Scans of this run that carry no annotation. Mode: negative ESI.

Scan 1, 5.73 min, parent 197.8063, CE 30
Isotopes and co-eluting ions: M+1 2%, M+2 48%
<pre>
103.9183|8;
122.8924|3;
141.9107|4;
160.8403|31;
162.8373|82;
197.8064|100
</pre>

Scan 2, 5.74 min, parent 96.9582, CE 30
<pre>
78.9572|100;
96.9582|36
</pre>

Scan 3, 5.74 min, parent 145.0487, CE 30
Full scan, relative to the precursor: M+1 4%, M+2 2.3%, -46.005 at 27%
<pre>
59.0121|14;
69.9307|16;
83.0484|91;
99.0796|16;
101.0589|100;
101.9498|9;
102.0332|53;
102.0538|14;
145.0488|50
</pre>

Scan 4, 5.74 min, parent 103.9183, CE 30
<pre>
59.0121|7;
72.0072|2;
72.0765|1;
72.9913|18;
74.0227|2;
75.0069|14;
87.9238|2;
103.9184|100
</pre>

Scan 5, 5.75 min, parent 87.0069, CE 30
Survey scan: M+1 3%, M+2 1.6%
<pre>
50.8797|2;
59.0121|2;
69.2552|8;
69.2586|2;
72.7167|2;
87.0069|100
</pre>

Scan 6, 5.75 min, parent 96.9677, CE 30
<pre>
78.9572|100;
96.9678|19
</pre>

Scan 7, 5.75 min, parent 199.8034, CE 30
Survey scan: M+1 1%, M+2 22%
<pre>
88.9861|4;
103.9185|6;
110.9680|5;
143.9077|2;
162.8373|60;
164.8344|51;
199.8034|100
</pre>

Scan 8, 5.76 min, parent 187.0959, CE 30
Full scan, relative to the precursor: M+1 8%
<pre>
59.0121|6;
61.9866|8;
97.0641|6;
99.9240|11;
115.9188|7;
116.9264|3;
122.8923|4;
123.9444|3;
125.0953|100;
125.8713|18;
126.0987|6;
141.8663|43;
157.8614|12;
159.8770|25;
169.0854|5;
187.0959|80
</pre>

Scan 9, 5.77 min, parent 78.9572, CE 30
<pre>
63.9607|3;
69.3419|2;
78.9572|100
</pre>

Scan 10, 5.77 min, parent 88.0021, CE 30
<pre>
59.0119|4;
60.9913|100;
71.0119|7
</pre>

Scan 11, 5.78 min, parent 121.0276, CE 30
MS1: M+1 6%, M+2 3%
<pre>
61.9864|1;
66.0330|1;
94.0279|17;
108.0197|1;
121.0276|100
</pre>

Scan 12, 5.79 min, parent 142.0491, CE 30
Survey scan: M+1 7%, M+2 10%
<pre>
71.0120|7;
99.0430|17;
142.0490|100
</pre>

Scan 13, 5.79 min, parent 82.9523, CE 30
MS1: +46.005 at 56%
<pre>
66.9574|4;
82.9523|100
</pre>

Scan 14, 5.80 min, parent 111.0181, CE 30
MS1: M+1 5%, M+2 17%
<pre>
67.0172|1;
67.0283|2;
68.0123|1;
75.9324|1;
111.0181|100
</pre>

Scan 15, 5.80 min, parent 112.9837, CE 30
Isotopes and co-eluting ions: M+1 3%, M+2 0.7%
<pre>
68.9939|100;
69.0328|29;
70.0128|3;
85.0276|18;
112.9838|6
</pre>

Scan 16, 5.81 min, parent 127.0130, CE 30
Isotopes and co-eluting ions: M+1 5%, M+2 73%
<pre>
53.9105|4;
75.9450|4;
82.0279|28;
83.0482|6;
84.0436|8;
98.0114|5;
127.0129|100
</pre>

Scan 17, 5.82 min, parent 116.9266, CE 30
<pre>
59.0122|4;
72.0072|3;
73.0277|68;
74.0229|7;
99.0069|7;
99.9239|13;
116.9267|100
</pre>

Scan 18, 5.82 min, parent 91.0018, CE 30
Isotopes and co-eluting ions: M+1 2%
<pre>
60.9912|39;
62.9955|100;
65.0127|76
</pre>

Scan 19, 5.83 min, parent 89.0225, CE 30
<pre>
59.0118|1;
60.9913|36;
71.0121|2;
87.0068|3;
89.0225|100
</pre>

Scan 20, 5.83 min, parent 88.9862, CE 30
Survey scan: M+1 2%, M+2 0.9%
<pre>
60.9913|100;
71.0122|8;
87.0069|4;
88.9861|54
</pre>

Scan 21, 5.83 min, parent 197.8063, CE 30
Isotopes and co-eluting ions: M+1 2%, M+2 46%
<pre>
103.9183|8;
141.9106|3;
160.8403|34;
162.8373|87;
197.8064|100
</pre>

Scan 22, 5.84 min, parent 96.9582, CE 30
<pre>
78.9572|100;
96.9582|36
</pre>

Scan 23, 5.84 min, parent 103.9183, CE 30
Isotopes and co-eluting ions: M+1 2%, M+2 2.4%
<pre>
59.0120|6;
72.0070|2;
72.9913|13;
74.0228|2;
75.0068|15;
87.9231|1;
103.9183|100
</pre>

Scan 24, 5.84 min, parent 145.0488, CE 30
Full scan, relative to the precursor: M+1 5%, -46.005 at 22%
<pre>
59.0119|9;
83.0483|100;
99.0797|14;
101.0588|86;
102.0331|47;
102.0542|8;
118.0276|7;
145.0492|53
</pre>

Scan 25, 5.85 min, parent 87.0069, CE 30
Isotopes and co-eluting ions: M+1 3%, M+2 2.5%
<pre>
59.0120|4;
87.0069|100
</pre>

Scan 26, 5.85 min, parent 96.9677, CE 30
<pre>
78.9572|100;
96.9678|18
</pre>

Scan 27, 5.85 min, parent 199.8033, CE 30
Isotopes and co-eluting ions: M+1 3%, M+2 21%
<pre>
88.9861|4;
103.9183|5;
110.9680|8;
124.8893|3;
139.1108|2;
143.9074|3;
162.8373|61;
164.8344|56;
199.8034|100
</pre>

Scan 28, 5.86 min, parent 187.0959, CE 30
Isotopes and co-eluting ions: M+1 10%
<pre>
59.0119|5;
61.9865|7;
87.9232|5;
97.0640|4;
99.9237|11;
115.9187|8;
116.9265|4;
122.8924|3;
125.0953|100;
125.8713|16;
126.0989|6;
141.8662|37;
143.8966|3;
157.8611|10;
159.8772|25;
159.8913|4;
169.0855|4;
187.0959|86
</pre>

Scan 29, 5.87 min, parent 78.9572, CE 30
<pre>
63.9608|2;
69.3428|2;
78.9572|100
</pre>

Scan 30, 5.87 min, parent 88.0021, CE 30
<pre>
60.9913|100;
69.2407|6;
71.0121|9
</pre>

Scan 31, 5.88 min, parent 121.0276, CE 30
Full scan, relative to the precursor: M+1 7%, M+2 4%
<pre>
66.0331|1;
93.0326|1;
94.0279|17;
108.0198|1;
121.0276|100
</pre>

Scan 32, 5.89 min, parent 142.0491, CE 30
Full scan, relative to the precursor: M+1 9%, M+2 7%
<pre>
71.0481|8;
88.9088|6;
99.0434|7;
99.0798|7;
103.9575|5;
123.9242|5;
142.0490|100
</pre>

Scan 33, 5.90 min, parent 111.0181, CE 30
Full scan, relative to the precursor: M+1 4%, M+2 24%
<pre>
67.0170|2;
67.0282|1;
68.0123|1;
70.0114|2;
78.9572|1;
111.0181|100
</pre>

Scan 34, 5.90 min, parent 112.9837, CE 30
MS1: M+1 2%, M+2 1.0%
<pre>
68.9939|100;
69.0328|21;
85.0276|17
</pre>

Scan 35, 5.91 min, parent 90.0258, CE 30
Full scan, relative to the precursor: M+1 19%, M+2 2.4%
<pre>
53.0763|1;
60.9913|16;
61.9947|12;
62.9955|9;
68.9116|3;
68.9150|7;
90.0259|100
</pre>

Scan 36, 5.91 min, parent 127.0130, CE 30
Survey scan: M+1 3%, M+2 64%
<pre>
82.0278|19;
84.0437|9;
85.0275|4;
86.0228|5;
96.1311|4;
121.9569|3;
127.0130|100
</pre>

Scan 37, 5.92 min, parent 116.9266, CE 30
<pre>
59.0121|3;
72.0072|5;
73.0277|73;
74.0229|7;
74.0310|3;
99.0069|7;
99.9239|14;
116.9266|100
</pre>

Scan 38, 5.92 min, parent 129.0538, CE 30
<pre>
57.0327|9;
58.0279|21;
59.0118|5;
61.9866|42;
69.0323|4;
70.0705|5;
70.0740|10;
83.0483|6;
85.0277|100;
85.0640|5;
86.0224|4;
86.0592|45;
88.0386|79;
100.0396|5;
101.0225|37;
112.0384|26;
129.0535|21
</pre>

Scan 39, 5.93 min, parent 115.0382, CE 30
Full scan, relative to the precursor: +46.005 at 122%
<pre>
59.0122|76;
70.0282|10;
71.0485|58;
72.0436|63;
74.0230|100;
88.0386|67;
97.9293|10;
98.0229|61;
98.0285|8;
99.9239|45;
115.0381|48
</pre>

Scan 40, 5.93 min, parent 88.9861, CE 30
<pre>
59.0121|3;
60.9913|100;
71.0120|9;
88.9861|44
</pre>

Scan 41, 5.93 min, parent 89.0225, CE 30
<pre>
60.9913|38;
71.0119|2;
89.0225|100
</pre>

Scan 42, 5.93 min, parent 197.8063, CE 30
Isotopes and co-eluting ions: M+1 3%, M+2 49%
<pre>
103.9183|10;
122.8921|3;
141.9107|5;
160.8403|35;
162.8373|94;
197.8063|100
</pre>

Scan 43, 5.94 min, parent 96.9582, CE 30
<pre>
78.9572|100;
96.9582|36
</pre>

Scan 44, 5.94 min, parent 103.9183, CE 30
<pre>
59.0122|4;
72.9912|15;
74.0227|2;
75.0068|11;
87.9234|2;
103.9183|100
</pre>

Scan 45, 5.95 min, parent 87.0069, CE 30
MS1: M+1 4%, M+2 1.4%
<pre>
59.0120|3;
63.3636|2;
63.8762|2;
69.2540|4;
76.8359|2;
84.7497|2;
87.0069|100
</pre>

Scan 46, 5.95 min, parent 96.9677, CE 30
<pre>
78.9572|100;
96.9678|19
</pre>

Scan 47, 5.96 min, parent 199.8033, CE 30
<pre>
88.9861|3;
103.9183|6;
110.9683|6;
139.1109|2;
143.9079|2;
156.1009|2;
162.8373|60;
164.8344|50;
199.8034|100
</pre>

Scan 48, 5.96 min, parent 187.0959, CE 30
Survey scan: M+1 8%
<pre>
59.0119|4;
61.9866|7;
78.9570|5;
87.9234|4;
97.0638|5;
99.9237|13;
115.9187|8;
116.9265|5;
122.8922|5;
123.9445|4;
125.0953|100;
125.8713|22;
126.0986|7;
141.8663|41;
157.8614|15;
159.8771|24;
159.8914|3;
169.0853|7;
187.0959|92
</pre>

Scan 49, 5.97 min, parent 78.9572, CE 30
<pre>
63.9606|3;
69.3402|1;
78.9572|100
</pre>

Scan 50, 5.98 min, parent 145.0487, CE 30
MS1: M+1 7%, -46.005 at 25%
<pre>
83.0483|80;
84.0516|6;
99.0795|24;
101.0589|100;
102.0329|39;
102.0541|9;
103.9191|5;
118.0283|6;
125.9738|6;
145.0486|55
</pre>

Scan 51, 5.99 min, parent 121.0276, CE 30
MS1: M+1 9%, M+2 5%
<pre>
61.9865|1;
66.0330|1;
93.0325|1;
94.0279|15;
108.0198|1;
121.0276|100
</pre>

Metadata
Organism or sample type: Homo sapiens
Study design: Human colorectal cancer RKO cells stably expressing negative control or SIRT3-targeting shRNA were compared by untargeted metabolomics. Cells were treated with nicotinamide and deprived of pyruvate for 72 h to study how SIRT3 affects cell metabolism.
Preparation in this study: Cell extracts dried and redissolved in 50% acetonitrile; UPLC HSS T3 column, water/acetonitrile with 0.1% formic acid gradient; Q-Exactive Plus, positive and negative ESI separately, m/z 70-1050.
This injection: genotype: wild type (negative control shRNA); treatment: nicotinamide 10 mM for 6 h, then pyruvate deprivation; time: 72 h pyruvate deprivation; strain: RKO; method: negative mode, HSS T3 reversed phase; material: colorectal cancer cells
Data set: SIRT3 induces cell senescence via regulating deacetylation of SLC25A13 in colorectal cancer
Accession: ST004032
